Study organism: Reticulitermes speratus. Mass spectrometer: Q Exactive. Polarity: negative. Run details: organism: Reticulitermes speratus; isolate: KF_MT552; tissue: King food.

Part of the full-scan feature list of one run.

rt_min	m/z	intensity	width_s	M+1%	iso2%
13.25	361.8901	5.1e4	8	-	-
13.25	342.8551	5.0e4	8	-	-
13.25	360.8815	5.0e4	12	-	-
13.25	478.8180	4.7e4	6	-	-
13.25	229.9369	4.6e4	11	-	-
13.25	349.8680	4.6e4	16	-	-
13.25	388.8759	4.0e4	13	-	-
13.25	299.9187	4.0e4	8	-	-
13.25	455.7881	3.4e4	20	-	-
13.25	278.8533	2.7e4	11	-	-
13.25	253.9188	2.4e4	38	-	-
13.25	493.8201	2.4e4	8	-	-
13.25	376.8915	2.3e4	96	-	-
13.25	336.8592	2.3e4	14	-	-
13.25	326.8466	2.2e4	207	-	-
13.25	335.8621	2.1e4	17	-	-
13.25	392.8704	1.8e4	32	-	-
13.25	423.8368	1.7e4	22	-	-
13.25	323.8729	1.0e4	18	-	-
13.28	299.1498	1.4e4	67	-	-
13.28	313.1654	1.1e4	22	-	-
13.32	277.1447	1.8e4	48	-	-
13.32	317.1608	1.5e4	136	-	-
13.32	299.1137	1.3e4	52	-	-
13.32	298.9238	1.1e4	32	-	-
13.36	238.9570	1.1e4	28	-	-
13.36	313.1294	1.1e4	17	-	-
13.36	320.9520	9.8e3	36	-	-
13.36	288.9894	9.1e3	42	-	-
13.39	313.8718	1.1e4	13	-	-
13.39	264.9633	1.0e4	16	-	-
13.39	313.9685	1.0e4	26	-	-
13.42	260.9969	1.1e4	50	-	-
13.46	343.8939	1.5e4	131	-	-
13.46	337.9528	1.5e4	51	-	-
13.46	339.2907	1.5e4	64	-	-
13.46	467.8373	1.1e4	15	-	-
13.49	342.1180	1.9e4	42	-	-
13.49	480.9912	1.6e4	152	-	-
13.49	274.9374	1.5e4	16	-	-
13.49	342.0522	1.2e4	64	-	-
13.49	378.9813	1.2e4	26	-	-
13.49	309.9574	1.2e4	16	-	-
13.49	391.0321	1.1e4	14	-	-
13.49	363.9049	9.3e3	24	-	-
13.53	513.3110	4.6e4	8	-	-
13.53	259.1188	1.6e4	54	-	-
13.53	288.9278	1.4e4	146	-	-
13.53	283.9294	1.1e4	26	-	-
13.53	413.3285	9.9e3	10	-	-
13.56	340.8906	1.7e4	32	-	-
13.56	486.7890	1.4e4	12	-	-
13.56	299.8825	1.2e4	50	-	-
13.56	231.8711	1.0e4	18	-	-
13.59	557.3377	2.6e4	10	-	-
13.59	259.0224	1.1e4	82	-	-
13.59	242.1760	1.1e4	18	-	-
13.59	449.8475	9.4e3	32	-	-
13.63	337.9169	1.9e4	44	-	-
13.63	383.2923	1.8e4	10	-	-
13.63	257.9595	1.4e4	22	-	-
13.63	371.9013	1.4e4	28	-	-
13.63	327.1452	1.0e4	20	-	-
13.66	566.3474	3.9e4	12	-	-
13.66	534.1362	2.0e4	14	-	-
13.66	346.0559	9.9e3	34	-	-
13.69	389.2130	5.7e4	10	-	-
13.69	467.1908	5.6e4	10	-	-
13.69	485.1955	3.4e4	10	-	-
13.69	596.0886	3.0e4	10	-	-
13.69	436.1328	2.9e4	14	-	-
13.69	530.1237	2.7e4	12	-	-
13.69	591.0961	1.8e4	8	-	-
13.69	644.1071	1.7e4	8	-	-
13.69	290.9340	1.5e4	66	-	-
13.69	230.9859	1.5e4	60	-	-
13.69	239.1286	1.1e4	28	-	-
13.69	375.2029	1.1e4	8	-	-
13.69	387.2031	1.1e4	16	-	-
13.69	445.2086	1.1e4	20	-	-
13.69	231.0058	9.7e3	24	-	-
13.73	442.1670	4.5e4	8	-	-
13.73	463.1521	2.6e4	14	-	-
13.73	426.1040	1.7e4	8	-	-
13.73	414.3231	1.7e4	14	-	-
13.73	434.1659	1.6e4	18	-	-
13.73	265.1481	1.4e4	95	-	-
13.73	257.1031	1.3e4	96	-	-
13.73	257.1395	1.3e4	28	-	-
13.73	333.1561	1.2e4	32	-	-
13.73	563.0899	1.1e4	12	-	-
13.73	243.0873	1.1e4	18	-	-
13.73	407.1907	9.0e3	24	-	-
13.76	308.9059	1.8e4	20	-	-
13.76	317.1245	1.5e4	210	-	-
13.76	469.1391	1.5e4	22	-	-
13.76	285.1346	9.3e3	14	-	-
13.79	403.1980	1.4e4	70	-	-
13.79	249.1496	1.2e4	34	-	-
13.79	383.2811	1.1e4	30	-	-
